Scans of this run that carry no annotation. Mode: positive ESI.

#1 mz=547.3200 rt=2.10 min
529.3373 999
530.3855 787
417.2448 623
512.2791 348
503.2818 188
538.8817 160
471.2986 159
489.4169 152
487.4163 148
501.5179 129

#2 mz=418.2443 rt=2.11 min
401.2745 999
402.2096 463
359.1891 218
373.2029 154
384.2246 127
361.2163 122
275.2465 104
383.4225 102
375.2242 90
331.3878 88

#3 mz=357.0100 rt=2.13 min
357.0090 999
296.9874 166
311.0030 154
247.0928 111
267.0131 30
252.9976 22
143.0816 17
313.0189 15
295.0096 14
295.9941 12

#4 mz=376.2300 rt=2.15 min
330.9498 999
359.1818 849
157.0556 404
341.2417 261
99.0362 256
358.2201 149
97.1141 79
169.1545 74
113.1354 67
123.0342 61

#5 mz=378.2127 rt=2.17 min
361.1584 999
333.0706 891
99.0290 597
360.2720 552
157.0663 493
248.0601 417
113.1514 348
332.0178 301
111.1243 294
141.0917 223

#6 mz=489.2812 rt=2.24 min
471.2796 999
472.2810 772
480.8376 731
454.3624 197
368.0256 190
453.3111 141
429.2942 138
401.2738 129
359.2689 101
426.3194 97

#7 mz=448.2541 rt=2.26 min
431.2271 999
430.4319 399
318.1656 342
169.0395 261
413.1769 226
114.9798 140
99.1092 139
113.0750 124
109.1040 121
385.2312 118

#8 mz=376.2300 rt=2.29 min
359.1804 999
157.0296 471
341.1075 364
99.0435 340
358.1711 247
331.0066 189
97.1231 96
169.1068 86
113.0301 81
115.1279 73

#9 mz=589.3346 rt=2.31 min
571.3022 999
572.3648 543
459.2770 500
531.4560 341
554.3515 328
501.4136 250
529.3001 228
343.1773 162
553.2427 156
269.1524 153

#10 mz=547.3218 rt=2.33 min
529.2573 999
530.3552 898
512.3275 188
503.4480 156
459.3678 139
417.2765 128
539.0174 121
133.1420 106
511.3524 101
487.2816 98

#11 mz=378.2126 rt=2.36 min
378.2160 999
360.1692 558
361.2537 355
157.0822 260
115.0785 207
248.1658 201
111.1190 175
113.0983 173
123.0947 153
343.2504 131

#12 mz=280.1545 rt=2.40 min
221.0973 999
85.0544 280
262.2004 153
60.0285 66
261.2103 40
144.1242 25
91.1140 20

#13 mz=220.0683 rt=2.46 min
220.0658 999
202.1919 164
203.1292 84
162.1928 54
143.1257 34
123.0540 21
161.1555 20
159.2026 15
201.0410 15
111.1368 13

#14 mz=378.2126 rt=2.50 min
360.3007 999
230.0544 708
361.2426 633
114.9995 599
99.0301 559
157.0593 472
113.0877 403
97.1089 389
111.0850 378
141.0811 357

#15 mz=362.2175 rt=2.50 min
345.2178 999
362.2202 890
214.1252 348
344.3323 200
99.0488 198
97.0789 188
157.1217 154
113.1236 133
115.0859 120
101.1020 94

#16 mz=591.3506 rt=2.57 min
573.3832 999
531.2623 868
461.2306 804
503.2962 593
574.2979 362
547.3214 355
533.2919 273
517.3374 266
477.3498 248
509.0318 247

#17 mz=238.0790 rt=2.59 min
220.1525 999
169.1026 759
178.1351 344
196.1700 212
221.1327 176
193.2079 125
139.1742 70
209.1910 67
208.0465 66
205.1721 63

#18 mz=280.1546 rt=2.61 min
221.1063 999
85.0370 272
262.1389 137
60.0209 40
261.1435 39
220.1872 32
104.9417 24
234.1918 24

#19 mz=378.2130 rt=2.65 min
230.0005 999
360.0300 807
361.0728 715
115.1518 504
98.9962 408
101.0837 408
141.0420 407
123.0474 381
248.2488 318
157.0932 278

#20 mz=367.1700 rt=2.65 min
367.1747 999
123.0418 213
237.1102 194
137.0575 106
203.0296 76
209.0553 66
193.0839 60
307.1521 56
253.1054 53
285.0705 49

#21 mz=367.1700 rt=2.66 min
237.1295 999
307.1235 504
285.0558 473
349.2263 455
123.0166 425
293.1455 333
137.0565 320
279.1315 319
253.1390 218
265.1372 211

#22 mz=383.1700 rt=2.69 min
253.1121 999
301.1167 964
365.3322 786
295.2043 749
137.0103 601
123.0471 546
323.1211 523
309.1538 423
251.1755 369
179.1064 320

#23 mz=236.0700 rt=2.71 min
173.0974 999
217.1280 162
218.2047 154
104.1014 72
174.2190 66
208.1393 40
177.2074 35
159.1959 35
123.1604 33
219.1725 33

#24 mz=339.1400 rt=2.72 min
339.1425 999
279.1201 215
321.1564 213
209.0881 185
251.1283 106
257.1104 85
281.1017 71
225.1211 62
265.1425 60
239.0501 58

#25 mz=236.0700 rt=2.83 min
173.1483 999
218.1678 530
217.2560 351
159.1830 327
178.2044 123
204.1966 89
137.1519 72
123.0390 64
219.1884 62
161.1930 59

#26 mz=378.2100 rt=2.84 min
149.0711 999
230.0485 462
166.0864 330
360.1018 172
184.0971 73
296.1392 50
97.0646 47
314.1515 39
99.0442 33
115.0750 24

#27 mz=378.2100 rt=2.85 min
230.0680 999
360.1963 389
149.1549 275
361.2237 264
99.0957 170
113.1519 100
248.2200 88
157.1319 87
231.2568 76
101.1399 74

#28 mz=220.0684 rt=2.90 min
202.0838 999
203.0964 437
160.1166 294
109.0853 164
185.0397 126
163.1187 100
159.1654 99
120.0610 91
174.1262 90
179.1888 84

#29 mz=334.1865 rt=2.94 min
334.1887 999
317.1105 567
316.3250 277
171.1826 225
169.1684 160
101.0910 144
113.0541 123
149.0572 113
299.2026 113
123.1052 111

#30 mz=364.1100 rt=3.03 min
299.1584 999
168.1020 876
150.0915 640
149.0710 601
169.1057 538
298.1556 515
150.0746 331
151.0937 305
214.0536 304
215.0570 297

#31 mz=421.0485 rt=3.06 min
421.0487 999
262.0813 672
310.0485 113
278.0763 59
201.0374 14

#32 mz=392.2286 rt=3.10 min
204.0697 999
203.0431 762
375.2129 598
374.2850 383
357.2906 178
113.1212 167
336.9914 163
99.0842 160
157.0535 144
97.1120 122

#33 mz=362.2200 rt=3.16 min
345.1457 999
344.2079 259
298.2669 193
99.1247 148
112.9983 134
101.1214 129
157.1015 122
115.1019 97
232.1428 95
327.2762 95

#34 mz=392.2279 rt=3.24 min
392.2305 999
375.1794 872
374.3857 609
204.0325 449
203.0457 318
357.2267 298
157.1366 254
113.0881 252
99.0282 215
329.2595 124

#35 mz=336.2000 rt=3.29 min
318.2297 999
319.1335 408
277.1520 280
222.1985 172
276.2386 142
300.2789 137
301.1982 121
115.1452 116
248.1925 110
278.2459 105

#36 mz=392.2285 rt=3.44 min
375.1710 999
374.2628 550
357.1784 289
113.0730 253
157.1348 204
97.0383 180
99.1064 180
115.0419 153
373.3401 146
329.1483 136

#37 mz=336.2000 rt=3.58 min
318.2082 999
164.1060 817
222.1481 754
123.0798 715
97.0649 615
318.2451 552
218.1532 518
115.0755 515
138.0937 475
315.7729 451

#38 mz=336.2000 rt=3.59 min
318.2665 999
319.2341 394
115.1213 205
278.2297 154
301.2972 131
300.3705 130
123.1308 128
276.2279 121
164.2006 96
222.2408 89

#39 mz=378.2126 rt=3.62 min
361.2433 999
360.3053 742
99.1294 665
157.0651 573
343.0475 448
113.0400 405
97.0965 400
115.1498 383
123.0344 308
248.1912 279

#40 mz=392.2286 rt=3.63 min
375.1530 999
392.2309 906
374.2304 581
357.2351 386
157.1307 299
99.0367 252
113.0253 190
115.0902 141
332.2408 135
341.1416 132

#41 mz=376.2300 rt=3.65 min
359.1967 999
157.0436 512
341.2512 374
99.0004 336
358.3636 205
97.1314 126
112.9975 81
169.0761 67
123.0874 64
313.0676 61

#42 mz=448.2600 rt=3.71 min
431.2085 999
318.1530 320
430.5060 305
169.0732 216
413.1979 206
99.0064 184
115.0478 149
157.1038 141
97.0460 141
113.0993 131

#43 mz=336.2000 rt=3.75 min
111.0802 999
97.0651 667
131.0699 625
318.2377 622
137.0954 578
318.1740 559
197.8589 487
276.0375 438
237.8293 411

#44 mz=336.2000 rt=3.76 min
318.1818 999
319.2216 483
301.2302 178
276.2730 143
300.2552 134
248.1632 113
101.1208 107
222.2017 87
164.1044 77
292.2380 76

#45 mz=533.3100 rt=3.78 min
515.2725 999
524.8993 723
516.2320 694
403.2057 430
498.3421 328
475.2328 301
473.2435 269
497.3106 213
419.2541 142
445.2904 125

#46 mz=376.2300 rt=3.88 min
359.1871 999
157.0647 494
99.0616 360
341.2161 347
358.2017 214
97.0902 133
113.0814 96
111.1150 78
299.1809 75
101.1202 70

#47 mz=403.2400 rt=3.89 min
385.2935 999
386.2285 648
329.1351 363
343.2388 286
367.3394 154
283.2532 136
357.3033 109
345.2634 97
375.2736 93
271.1696 92

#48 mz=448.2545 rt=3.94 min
431.1981 999
448.2487 428
318.1680 346
430.3674 277
413.1901 260
169.0562 233
157.0379 162
99.0219 161
141.1118 151
115.0282 151

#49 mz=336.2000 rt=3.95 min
318.2183 999
319.1291 511
301.2559 143
278.2320 136
222.1937 133
276.1742 106
113.0672 95
285.2305 95
300.1767 94
248.0428 85

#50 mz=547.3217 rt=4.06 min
529.4619 999
530.3117 661
417.3672 399
487.2136 356
528.6862 328
512.4338 214
489.3897 210
511.3773 194
449.0739 191
459.3528 155

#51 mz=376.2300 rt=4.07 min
359.2115 999
157.0313 568
99.0527 422
341.2102 387
97.1083 115
113.0922 97
111.1518 94
123.0449 92
169.0531 84
115.0607 75

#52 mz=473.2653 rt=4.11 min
455.3079 999
456.3453 719
415.2615 214
454.5004 209
343.2177 208
413.3395 202
438.0621 191
385.2505 184
437.0732 157
417.3198 112

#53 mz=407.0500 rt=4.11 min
407.0511 999
330.0111 51
329.0175 28
328.0140 7

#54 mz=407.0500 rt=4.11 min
389.2969 999
349.2351 153
319.3466 133
347.2325 125
390.2237 112
371.3939 111

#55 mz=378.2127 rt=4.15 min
378.2099 999
99.0483 598
361.2064 455
360.1985 412
113.0882 408
115.0576 340
97.0989 274
248.0010 227
101.1044 214
111.1178 181

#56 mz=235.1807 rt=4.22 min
86.1190 999
217.1434 213
177.1784 34
193.1317 29
189.1380 28
123.0952 24
175.1553 24
118.1431 21

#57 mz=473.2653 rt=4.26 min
455.2978 999
456.3300 749
385.1802 251
343.2030 205
413.2135 172
415.1046 165
454.3640 156
195.1514 129
438.2549 127
253.1490 120

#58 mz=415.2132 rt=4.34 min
119.0662 999
397.1927 452
295.1114 236
398.2125 185
369.2602 90
133.1122 84
271.2502 75
127.0308 75
277.1322 64
355.1494 63

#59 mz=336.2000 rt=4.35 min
318.1890 999
319.2224 509
248.2298 139
278.1498 129
301.2219 104
137.1395 100
300.1427 99
123.0603 97
115.0964 77
276.1981 73

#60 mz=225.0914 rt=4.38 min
225.0886 999
197.0672 763
165.1054 225
207.1528 124
179.2010 34
189.2122 16

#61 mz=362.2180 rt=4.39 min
345.1639 999
344.3115 241
99.0763 171
113.1261 132
157.0407 124
97.1206 105
123.1479 70
101.0809 68
111.1527 64
181.1559 56

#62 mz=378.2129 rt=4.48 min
360.2560 999
361.2829 977
99.0258 795
157.1266 535
113.1031 503
248.2726 473
115.0868 420
101.1133 417
123.1246 386
141.1483 296

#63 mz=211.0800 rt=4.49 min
105.0408 999
193.1260 336
147.1154 115
151.0914 45
153.1116 35
175.0980 34
133.0054 34

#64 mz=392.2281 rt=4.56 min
375.1574 999
374.3070 904
357.1350 415
98.9561 334
157.0420 316
113.0278 303
97.0179 231
114.9803 202
101.0955 155
329.2227 144

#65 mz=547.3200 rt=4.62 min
547.3193 999
529.3586 517
530.2809 334
417.3273 200
512.2327 153
528.6319 128
487.2669 125
459.4784 87
503.2272 76
449.0623 66

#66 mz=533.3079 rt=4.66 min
474.8712 999
288.9102 282
492.8823 197
533.3044 194
347.9236 193
300.9103 140
304.9056 128
415.8602 126
317.9117 94
322.9159 85

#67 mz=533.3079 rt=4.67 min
515.2530 999
516.3463 366
524.8323 365
473.2241 216
475.1655 212
403.2697 207
497.3342 155
498.2934 140
445.3192 115
343.2898 106

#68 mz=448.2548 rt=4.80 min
431.2073 999
430.3473 336
318.2224 304
413.2162 255
169.0776 234
99.0219 200
115.0070 169
113.0369 138
371.0003 130
97.0462 129

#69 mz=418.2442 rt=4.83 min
401.2686 999
402.2408 348
383.2948 180
359.2464 157
361.1632 105
373.0299 99
275.1956 90
375.3025 71
123.1043 66
384.2357 65

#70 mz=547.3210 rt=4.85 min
529.4031 999
530.2891 889
417.1857 508
528.6749 478
512.3405 333
487.2204 332
489.3429 287
511.3817 225
459.1649 201
501.3110 158

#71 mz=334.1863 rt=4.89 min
317.1730 999
316.2596 681
97.0376 436
171.1051 432
101.0629 339
115.0946 327
113.1195 309
169.1219 270
157.0648 255
99.1300 252

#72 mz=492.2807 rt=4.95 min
492.2739 999
474.3906 917
475.2857 609
362.1782 505
457.2546 297
473.5249 294
432.1720 268
113.0048 202
157.0437 161
447.1604 149

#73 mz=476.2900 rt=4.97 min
459.2462 999
458.4865 260
441.0935 230
346.2600 151
123.0136 145
113.0834 110
157.0286 106
399.1115 98
457.3266 87
425.2325 64

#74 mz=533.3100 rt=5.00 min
515.3385 999
524.8652 461
516.2797 436
473.2544 262
475.1520 202
497.4656 193
403.2632 174
498.3464 166
445.3512 141
488.4476 140

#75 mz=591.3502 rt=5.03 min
573.2577 999
574.2958 670
461.2790 336
531.2720 314
533.2883 308
556.2913 172
517.3802 137
547.1918 135
514.4660 132
515.3627 130

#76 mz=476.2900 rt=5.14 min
459.3224 999
458.4890 264
441.2631 160
346.2234 142
123.0782 98
113.0519 91
157.1150 86
457.5497 82
399.2211 69
416.3874 59

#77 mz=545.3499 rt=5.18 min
527.2020 999
528.2781 864
485.2406 313
415.2118 306
509.1941 270
487.3225 251
457.3613 236
510.3014 233
469.2880 170
501.2836 139

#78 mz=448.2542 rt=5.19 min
431.2418 999
448.2528 647
430.3947 570
318.1365 451
169.0491 334
413.2654 294
429.3867 276
393.0629 217
123.0533 187
115.0588 169

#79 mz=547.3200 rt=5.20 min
529.4310 999
530.3000 806
417.2409 366
487.2023 346
489.1642 284
528.7492 274
512.3212 196
459.2943 191
511.3377 165
503.4213 128

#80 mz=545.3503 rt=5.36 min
527.3102 999
528.2929 721
415.2840 312
487.2860 296
510.3065 270
485.1316 231
509.2278 165
209.1378 147
457.1228 134
273.2142 123

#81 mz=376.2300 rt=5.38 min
359.1891 999
320.1644 832
157.0370 481
341.1442 403
358.4293 381
99.0440 364
319.2023 258
113.0940 129
97.1333 106
316.1631 98

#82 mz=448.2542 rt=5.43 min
431.2788 999
430.4346 674
318.1952 373
413.2816 287
169.0913 277
429.3613 203
115.1412 160
157.1373 152
99.0909 151
123.0522 149

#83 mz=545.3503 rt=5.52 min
545.3536 999
527.2767 330
528.2673 225
485.2770 107
510.4400 92
415.2646 77
283.2344 54
469.2193 53
253.2213 50
509.6831 47

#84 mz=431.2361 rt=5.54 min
415.2403 999
376.1904 531
414.3630 149
375.1823 132
397.1907 104
413.4131 84
123.1395 55
302.1964 55
113.0640 52
99.0223 45

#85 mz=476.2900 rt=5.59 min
459.2505 999
458.4793 227
441.2954 190
420.2302 178
457.4256 148
346.1712 92
123.0837 86
113.0842 80
399.3050 77
157.0663 74

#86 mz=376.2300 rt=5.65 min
320.1463 999
359.1994 881
157.0833 411
341.1248 372
319.1369 274
99.0632 253
358.3500 202
113.0961 76
169.1396 67
316.2008 64

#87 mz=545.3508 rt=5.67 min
527.4396 999
528.4118 510
510.3959 437
487.3362 324
485.3653 318
457.2829 220
499.2666 199
509.4958 178
501.3947 177
483.1249 168

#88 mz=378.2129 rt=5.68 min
360.2330 999
361.2209 910
99.1139 791
115.0846 540
113.0751 504
157.1322 404
248.1820 379
97.1166 335
343.3004 333
141.1369 324

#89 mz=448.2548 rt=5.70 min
431.2196 999
430.3585 560
318.2145 380
169.0520 318
413.2415 275
99.0825 183
403.2963 161
123.0661 160
157.0634 159
429.4537 154

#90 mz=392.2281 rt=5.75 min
374.1761 999
375.1529 922
99.1323 267
357.2337 240
113.0486 225
157.1576 205
97.0672 187
329.1823 142
115.1456 139
262.1694 128

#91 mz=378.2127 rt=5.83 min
360.2740 999
361.2401 754
99.1054 701
115.1400 404
157.1173 391
248.1864 371
123.1177 349
113.0725 332
141.0131 324
111.1199 296

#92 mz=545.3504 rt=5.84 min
527.3763 999
528.3205 813
510.1893 277
415.2917 190
485.2563 147
499.3811 145
509.1898 124
526.4114 123
413.0601 113
457.1676 110

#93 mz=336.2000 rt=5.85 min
318.2104 999
220.1308 895
115.0756 606
123.0811 593
164.1079 554
171.0231 477
146.0521 476
131.0700 469
99.0436 420
147.8293 416

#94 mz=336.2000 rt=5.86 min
318.2396 999
319.1655 384
276.2852 150
294.1126 105
301.2994 99
248.2042 89
99.0783 88
220.1768 84
290.2553 74
113.0443 68

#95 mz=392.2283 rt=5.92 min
375.1760 999
374.2813 790
357.2298 257
157.0689 243
113.0572 228
115.0355 168
99.0515 151
169.1397 112
356.3505 110
373.3820 110

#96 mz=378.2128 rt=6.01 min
360.2271 999
361.1690 711
99.0927 450
157.1360 346
248.1674 336
113.1027 308
115.1335 306
141.0382 279
97.1096 202
111.1427 177

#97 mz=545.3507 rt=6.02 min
527.3552 999
526.3510 803
528.2932 285
184.0215 210
415.3173 99
510.3005 86
185.0717 77
487.3909 71
485.2821 63
186.2116 55

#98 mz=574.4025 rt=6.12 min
557.3195 999
539.4144 551
481.0579 481
556.3348 328
555.4467 187
497.2962 155
481.8777 146
444.3559 129
538.6264 105
401.2939 81

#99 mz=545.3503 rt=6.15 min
527.3579 999
528.2828 451
485.1099 442
501.3709 357
526.3208 274
415.1968 239
473.2011 178
482.4436 163
340.0732 143
299.1024 141

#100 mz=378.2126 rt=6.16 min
360.3001 999
361.2311 775
99.1273 707
115.1017 678
97.0725 610
113.1086 454
248.2653 402
123.1246 400
141.1465 321
318.2236 303

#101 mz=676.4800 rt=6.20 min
618.3688 999
659.4586 59
658.4290 37
546.3040 36
641.4617 30
616.5790 27

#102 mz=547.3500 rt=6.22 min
529.3607 999
530.4157 888
487.3205 237
417.3582 233
511.3809 170
512.3306 162
489.3578 154
501.4265 93
245.2195 88
485.4342 83

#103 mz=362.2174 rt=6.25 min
345.2243 999
344.3970 488
97.1177 206
99.0343 204
123.1105 182
113.0618 176
101.1281 156
111.0865 136
157.1014 122
115.1261 109

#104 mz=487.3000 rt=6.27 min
431.1758 999
487.2927 913
469.2666 295
470.3031 186
375.1482 114
429.3477 57
451.3264 56
399.1865 48
357.1754 40
457.7022 36

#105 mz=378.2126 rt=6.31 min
360.3541 999
361.2568 556
99.0980 502
122.9767 436
115.0592 421
248.0593 347
157.1038 264
113.0636 251
109.1213 250
155.1377 243

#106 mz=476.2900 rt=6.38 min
458.3082 999
459.2706 490
335.3065 324
420.2753 309
457.4648 156
419.3037 116
441.3487 86
415.2651 66
346.2977 65
123.1420 58

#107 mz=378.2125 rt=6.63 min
360.3065 999
361.2376 780
99.0171 625
248.0964 536
115.0842 445
157.1226 398
97.1345 343
113.1338 343
123.0243 337
141.1341 309

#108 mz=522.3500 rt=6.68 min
184.0736 999
185.0772 379
186.0779 254
522.3506 71
504.3363 44
104.1070 40

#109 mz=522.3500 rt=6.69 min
504.3892 999
184.0804 793
185.0718 326
503.4102 264
186.0731 220
502.4031 42
505.0688 28

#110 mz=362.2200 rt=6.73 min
345.1653 999
344.1592 303
99.0181 170
113.0551 142
157.0163 134
115.1476 102
123.1312 98
302.2599 83
327.2680 63
141.0473 50

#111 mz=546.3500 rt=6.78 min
184.0736 999
104.1070 412
185.0773 306
186.0780 203
546.3455 161
105.1102 117
528.3348 79
124.9997 26

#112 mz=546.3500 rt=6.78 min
527.3868 999
528.3526 818
184.0400 304
185.0658 97
546.3487 64
526.6376 53
186.0860 39
529.3734 26

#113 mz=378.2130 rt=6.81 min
360.2457 999
361.2158 652
115.1011 477
97.1351 419
98.9861 306
157.1653 283
248.2241 278
111.0357 247
113.1317 226
359.2876 201

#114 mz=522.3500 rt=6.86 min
184.0736 999
104.1069 436
185.0772 393
186.0780 272
522.3463 179
105.1101 131
504.3358 103

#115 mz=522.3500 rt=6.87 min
504.3559 999
503.3399 298
184.0499 235
185.0598 90
186.0663 53
502.4600 46

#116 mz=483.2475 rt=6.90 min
483.2491 999
184.0737 978
104.1070 395
146.9821 233
337.2745 116
464.3139 98
185.0772 64
465.3184 31
105.1103 30
299.2585 26

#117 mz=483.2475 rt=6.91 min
464.3383 999
465.3164 488
184.0574 332
104.1085 129
146.9531 44
359.2950 36
185.0432 31
337.3807 27

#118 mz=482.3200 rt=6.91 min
464.3728 999
184.1049 260
104.0829 118
465.3612 27
359.3079 27

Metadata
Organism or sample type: Homo sapiens
MS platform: LTQ Velos ETD
Method: LC-MS/MS lipidomics positive mode
Clinical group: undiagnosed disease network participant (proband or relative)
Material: blood plasma
Project: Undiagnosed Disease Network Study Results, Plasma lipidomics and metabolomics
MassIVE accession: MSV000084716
